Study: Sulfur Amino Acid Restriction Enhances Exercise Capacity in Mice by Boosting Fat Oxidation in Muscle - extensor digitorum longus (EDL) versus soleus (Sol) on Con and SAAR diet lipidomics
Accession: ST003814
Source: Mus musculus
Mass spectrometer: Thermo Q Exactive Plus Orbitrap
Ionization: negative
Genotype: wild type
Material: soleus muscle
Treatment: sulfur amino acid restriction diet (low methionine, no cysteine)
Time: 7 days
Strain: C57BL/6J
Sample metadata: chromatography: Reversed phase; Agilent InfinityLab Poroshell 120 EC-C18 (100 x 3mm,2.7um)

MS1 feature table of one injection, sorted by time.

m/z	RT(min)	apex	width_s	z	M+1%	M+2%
533.261	6.59	1.0e6	73	-	-	-
275.166	6.59	9.5e5	13	-	-	-
827.429	6.59	8.1e5	29	1	44	-
755.371	6.59	7.4e5	17	1	44	-
901.466	6.59	4.9e5	24	1	51	-
409.224	6.59	4.5e5	43	-	-	-
832.382	6.59	3.3e5	18	-	-	-
381.193	6.59	3.3e5	67	-	-	-
699.337	6.59	2.9e5	50	-	-	-
726.357	6.59	2.5e5	46	-	-	-
497.276	6.59	2.1e5	54	-	-	-
533.297	6.62	9.2e5	57	1	29	-
607.334	6.62	8.8e5	54	1	37	-
495.281	6.62	5.7e5	17	-	-	-
219.103	6.62	4.0e5	13	-	-	-
379.177	6.62	3.9e5	33	-	-	-
700.305	6.62	3.8e5	32	-	-	-
293.140	6.62	3.3e5	59	-	-	-
401.255	6.62	3.2e5	77	-	-	-
273.207	6.62	3.0e5	11	-	-	-
811.396	6.62	2.5e5	38	-	-	-
753.355	6.62	2.5e5	27	1	72	-
645.311	6.62	2.3e5	15	-	-	-
363.204	6.62	2.3e5	10	-	-	-
511.254	6.62	2.3e5	8	-	-	-
403.199	6.62	2.1e5	7	-	-	-
605.318	6.64	9.7e5	64	-	-	-
731.327	6.64	8.5e5	18	1	36	32
411.239	6.64	8.4e5	22	1	30	-
696.354	6.64	8.0e5	20	-	-	-
519.282	6.64	7.4e5	67	1	29	-
673.285	6.64	6.6e5	22	1	36	-
663.360	6.64	5.9e5	53	1	41	-
301.166	6.64	5.9e5	22	-	-	-
575.308	6.64	5.8e5	68	1	32	-
315.182	6.64	5.4e5	42	-	-	-
421.245	6.64	5.3e5	27	-	-	-
357.192	6.64	5.2e5	77	-	-	-
313.166	6.64	5.1e5	36	-	-	-
515.286	6.64	4.6e5	70	-	-	-
453.191	6.64	4.5e5	13	-	-	-
441.250	6.64	4.0e5	63	-	-	-
789.368	6.64	3.7e5	36	1	45	-
735.381	6.64	3.4e5	64	-	-	-
751.376	6.64	3.4e5	56	-	-	-
737.360	6.64	3.3e5	67	-	-	-
670.331	6.64	3.2e5	60	-	-	-
509.217	6.64	2.9e5	22	-	-	-
337.166	6.64	2.8e5	88	-	-	-
538.251	6.64	2.7e5	24	-	-	-
475.292	6.64	2.7e5	36	-	-	-
373.224	6.64	2.5e5	40	-	-	-
773.372	6.64	2.3e5	38	-	-	-
779.408	6.64	2.2e5	49	-	-	-
739.412	6.64	2.1e5	24	-	-	-
640.283	6.64	2.0e5	11	-	-	-
536.235	6.64	2.0e5	13	-	-	-
680.318	6.64	1.8e5	15	-	-	-
591.303	6.66	1.1e6	57	1	33	-
325.166	6.66	1.1e6	49	1	19	24
665.339	6.66	7.7e5	56	1	42	-
267.160	6.66	6.4e5	60	-	-	-
758.347	6.66	6.4e5	18	1	39	-
341.197	6.66	6.4e5	61	-	-	-
589.323	6.66	5.5e5	61	1	34	-
435.224	6.66	4.6e5	13	-	-	-
471.260	6.66	4.5e5	78	-	-	-
591.339	6.66	4.3e5	52	-	-	-
811.434	6.66	4.2e5	47	1	45	-
455.266	6.66	4.0e5	61	-	-	-
742.351	6.66	4.0e5	42	-	-	-
739.375	6.66	3.8e5	53	1	52	-
405.182	6.66	3.2e5	8	-	-	-
559.313	6.66	3.2e5	74	-	-	-
816.388	6.66	2.9e5	28	-	-	-
723.381	6.66	2.6e5	68	-	-	-
885.471	6.66	2.5e5	24	-	-	-
863.403	6.66	2.5e5	13	-	-	-
587.344	6.66	2.3e5	21	-	-	-
645.349	6.66	2.1e5	53	-	-	-
237.186	6.66	2.1e5	6	-	-	-
437.219	6.66	1.8e5	10	-	-	-
211.098	6.66	1.8e5	8	-	-	-
753.393	6.69	1.1e6	36	1	40	-
413.255	6.69	5.6e5	38	-	-	-
479.287	6.69	3.0e5	21	-	-	-
543.222	6.69	2.7e5	8	-	-	-
899.449	6.69	2.2e5	17	-	-	-
777.392	6.69	2.2e5	43	-	-	-
439.234	6.69	2.0e5	77	-	-	-
798.379	6.69	1.7e5	31	-	-	-
381.229	6.71	6.8e5	29	-	-	-
270.208	6.71	5.6e5	8	-	-	-
737.397	6.71	5.2e5	47	-	-	-
457.281	6.71	5.0e5	46	-	-	-
363.182	6.71	4.7e5	59	-	-	-
715.332	6.71	4.6e5	43	-	-	-
265.144	6.71	3.4e5	36	-	-	-
601.322	6.71	2.8e5	36	-	-	-
633.350	6.71	2.7e5	60	-	-	-
